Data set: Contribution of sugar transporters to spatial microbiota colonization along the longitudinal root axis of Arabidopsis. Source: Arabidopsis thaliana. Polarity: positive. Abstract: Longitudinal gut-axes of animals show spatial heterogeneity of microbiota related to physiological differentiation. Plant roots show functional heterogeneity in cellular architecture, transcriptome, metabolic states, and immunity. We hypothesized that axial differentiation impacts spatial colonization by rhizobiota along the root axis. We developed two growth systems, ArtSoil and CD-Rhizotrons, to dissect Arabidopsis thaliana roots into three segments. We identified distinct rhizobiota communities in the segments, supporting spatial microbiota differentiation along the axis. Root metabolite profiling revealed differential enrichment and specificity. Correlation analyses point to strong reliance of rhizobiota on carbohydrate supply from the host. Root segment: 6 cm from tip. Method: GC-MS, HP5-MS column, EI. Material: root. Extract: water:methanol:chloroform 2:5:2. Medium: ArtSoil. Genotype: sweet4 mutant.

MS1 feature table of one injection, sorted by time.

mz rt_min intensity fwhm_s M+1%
265.1 15.34 2.7e3 2 -
135.0 15.34 2.7e3 2 -
142.0 15.34 2.6e3 3 -
321.1 15.34 2.6e3 2 27
171.0 15.34 2.0e3 2 -
173.0 15.34 1.9e3 2 -
257.0 15.34 1.9e3 2 -
245.1 15.34 3.5e3 2 -
175.0 15.34 3.1e3 2 -
155.0 15.34 2.5e3 2 -
150.0 15.34 2.5e3 3 -
291.1 15.39 5.7e3 2 -
201.0 15.39 3.0e3 3 -
247.1 15.39 3.0e3 2 -
293.2 15.44 8.7e3 2 34
211.0 15.46 3.8e3 2 22
243.0 15.47 2.7e3 2 -
340.0 15.47 2.0e3 1 -
447.1 15.48 2.1e3 2 -
110.0 15.49 1.8e3 2 -
327.1 15.50 2.1e3 3 -
174.1 15.51 3.1e3 2 -
230.1 15.51 3.4e3 5 -
161.0 15.52 3.6e3 2 -
116.0 15.53 8.7e3 2 -
117.0 15.53 1.5e4 3 16
101.0 15.53 4.3e3 3 -
156.0 15.53 5.3e3 2 -
247.1 15.53 4.4e3 2 25
128.0 15.53 3.7e3 2 -
272.1 15.53 2.3e3 2 -
274.1 15.53 2.0e3 2 -
271.1 15.54 2.4e3 2 -
286.2 15.54 4.5e3 2 -
102.0 15.54 3.7e3 3 -
346.1 15.54 2.6e3 2 -
158.0 15.54 1.9e3 2 -
175.0 15.55 2.8e3 3 -
169.0 15.55 1.9e3 2 -
204.1 15.55 1.3e4 4 -
191.1 15.55 1.0e4 2 20
157.0 15.55 9.0e3 3 -
345.1 15.55 4.9e3 2 -
291.1 15.55 4.7e3 2 -
278.1 15.55 4.7e3 2 -
245.1 15.55 4.3e3 2 -
190.0 15.55 4.1e3 3 -
231.0 15.55 2.6e3 3 -
405.1 15.55 2.4e3 2 -
315.1 15.55 1.9e3 1 -
523.2 15.55 1.9e3 2 42
189.0 15.55 1.6e4 2 -
307.1 15.55 1.5e4 2 24
277.1 15.55 1.2e4 2 -
359.1 15.55 1.2e4 2 36
433.2 15.55 1.2e4 2 41
129.0 15.55 1.1e4 2 -
133.0 15.55 9.8e3 3 -
435.2 15.55 9.1e3 2 38
229.1 15.55 8.4e3 2 -
221.1 15.55 8.2e3 4 -
331.1 15.55 7.5e3 2 -
143.0 15.55 6.6e3 2 -
220.1 15.55 3.3e3 2 -
279.1 15.55 3.0e3 2 25
332.1 15.55 3.0e3 2 -
222.0 15.55 2.3e3 3 -
407.1 15.55 1.9e3 2 -
379.1 15.55 1.9e3 2 -
423.2 15.56 3.5e3 2 41
406.2 15.56 2.6e3 2 -
297.1 15.57 4.7e3 3 -
295.1 15.59 3.2e3 4 33
281.0 15.59 3.0e3 3 29
140.0 15.59 6.1e3 2 -
246.1 15.61 5.6e3 2 27
290.1 15.61 3.5e3 2 -
216.1 15.61 3.3e3 4 -
113.0 15.63 2.8e3 2 -
163.0 15.63 2.0e3 2 -
81.1 15.63 1.7e4 2 -
98.1 15.63 1.6e4 2 -
134.0 15.63 1.5e4 2 -
171.1 15.63 1.2e4 2 -
72.1 15.63 1.1e4 2 -
61.0 15.63 1.0e4 2 9
89.0 15.63 8.3e3 2 -
299.2 15.63 8.1e3 2 30
85.1 15.63 7.7e3 2 -
70.1 15.63 7.5e3 2 -
173.1 15.63 6.4e3 2 -
241.1 15.63 6.0e3 2 23
115.0 15.63 5.1e3 2 -
199.1 15.63 4.9e3 2 -
101.0 15.63 4.8e3 2 -
121.0 15.63 4.8e3 2 14
107.0 15.63 4.2e3 2 -
195.1 15.63 4.0e3 2 -
87.0 15.63 3.8e3 2 -
68.1 15.63 3.7e3 2 -
